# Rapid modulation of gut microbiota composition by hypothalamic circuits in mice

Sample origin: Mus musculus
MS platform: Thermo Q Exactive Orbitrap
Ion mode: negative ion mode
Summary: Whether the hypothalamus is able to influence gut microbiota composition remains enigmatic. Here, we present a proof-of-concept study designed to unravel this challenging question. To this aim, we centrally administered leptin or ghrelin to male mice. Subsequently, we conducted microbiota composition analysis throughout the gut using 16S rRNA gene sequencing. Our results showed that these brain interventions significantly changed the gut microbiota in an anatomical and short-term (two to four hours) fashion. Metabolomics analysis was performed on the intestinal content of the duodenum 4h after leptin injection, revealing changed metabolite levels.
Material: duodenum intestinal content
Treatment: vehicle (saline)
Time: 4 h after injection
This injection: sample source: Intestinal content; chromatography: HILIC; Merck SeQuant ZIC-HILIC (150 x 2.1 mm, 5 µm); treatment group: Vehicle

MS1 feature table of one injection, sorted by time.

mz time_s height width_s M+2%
316.921 1186 5.1e4 77 -
190.859 1189 1.1e5 86 -
124.985 1189 7.0e4 77 -
188.896 1189 6.9e4 70 -
204.925 1189 6.9e4 96 -
210.868 1189 6.6e4 74 -
113.001 1189 6.5e4 148 -
88.989 1189 6.0e4 369 -
92.929 1189 5.3e4 86 -
114.991 1189 4.8e4 68 -
104.955 1192 6.6e4 173 -
69.009 1192 4.1e4 48 -
231.944 1195 1.4e5 61 -
170.885 1195 3.5e4 61 -
141.869 1198 2.3e5 83 -
82.947 1198 4.5e4 67 -
142.983 1198 3.9e4 167 -
182.898 1198 3.0e4 29 -
265.877 1198 2.4e4 29 -
209.950 1202 6.2e4 22 -
94.973 1202 5.7e4 38 -
192.034 1202 4.0e4 19 -
173.058 1202 3.9e4 22 -
135.922 1202 3.6e4 42 -
201.039 1202 3.3e4 32 -
241.899 1205 4.8e5 83 -
186.898 1205 1.9e5 80 -
122.896 1205 1.3e5 67 -
168.888 1205 1.1e5 67 -
182.998 1205 9.1e4 84 -
225.000 1205 6.5e4 112 -
467.302 1205 5.7e4 35 -
152.997 1205 4.4e4 68 -
325.239 1205 3.9e4 26 -
179.904 1205 3.8e4 22 -
139.005 1205 3.3e4 39 -
191.856 1208 6.8e5 93 -
243.899 1208 2.5e5 51 -
245.895 1208 9.6e4 77 -
118.024 1208 3.7e4 23 -
213.911 1208 3.4e4 67 -
226.910 1208 3.3e4 22 -
135.046 1208 2.5e4 39 -
313.098 1211 5.8e4 135 -
240.903 1211 5.8e4 13 -
98.026 1211 3.9e4 29 -
137.047 1214 5.3e4 299 -
141.032 1214 4.9e4 135 -
185.846 1214 3.9e4 90 -
135.972 1214 3.9e4 61 -
161.047 1218 1.3e5 19 -
213.884 1218 8.6e4 29 -
88.041 1218 8.0e4 35 -
62.985 1218 4.7e4 183 -
68.996 1221 2.9e5 68 -
207.052 1221 1.8e5 23 -
218.983 1221 1.4e5 65 -
186.865 1221 8.0e4 29 -
198.908 1221 5.9e4 52 -
113.026 1221 5.5e4 51 -
130.063 1221 2.8e4 29 -
143.036 1221 2.8e4 26 -
191.947 1224 4.7e5 42 -
201.125 1224 1.1e5 20 -
310.931 1224 1.0e5 65 -
173.094 1224 7.6e4 20 -
320.886 1224 7.5e4 45 -
166.925 1224 7.2e4 52 -
162.984 1224 4.2e4 48 -
112.042 1224 3.8e4 45 -
389.892 1224 3.4e4 26 -
73.030 1224 2.7e4 23 -
242.944 1227 3.4e5 42 -
208.937 1227 2.4e5 55 -
259.933 1227 2.1e5 39 -
321.904 1227 7.7e4 29 -
372.902 1227 6.9e4 26 -
147.031 1227 6.7e4 65 -
338.894 1227 5.9e4 32 -
192.067 1227 5.5e4 48 -
140.037 1227 5.1e4 208 -
178.950 1227 5.0e4 49 -
348.940 1227 3.9e4 19 -
176.039 1227 2.7e4 35 -
304.914 1231 1.8e5 29 -
286.970 1231 8.8e4 45 -
388.874 1231 3.7e4 19 -
295.228 1231 3.4e4 48 -
144.047 1234 4.1e4 52 -
128.879 1234 3.9e4 74 -
378.919 1234 2.8e4 26 -
467.301 1237 4.0e4 19 -
181.919 1240 1.2e5 45 -
172.869 1240 9.8e4 93 -
175.960 1240 9.5e4 39 -
232.915 1240 7.4e4 45 -
94.012 1240 7.2e4 244 -
327.921 1240 6.6e4 36 -
164.928 1243 2.1e5 39 -
178.978 1243 4.4e4 100 -
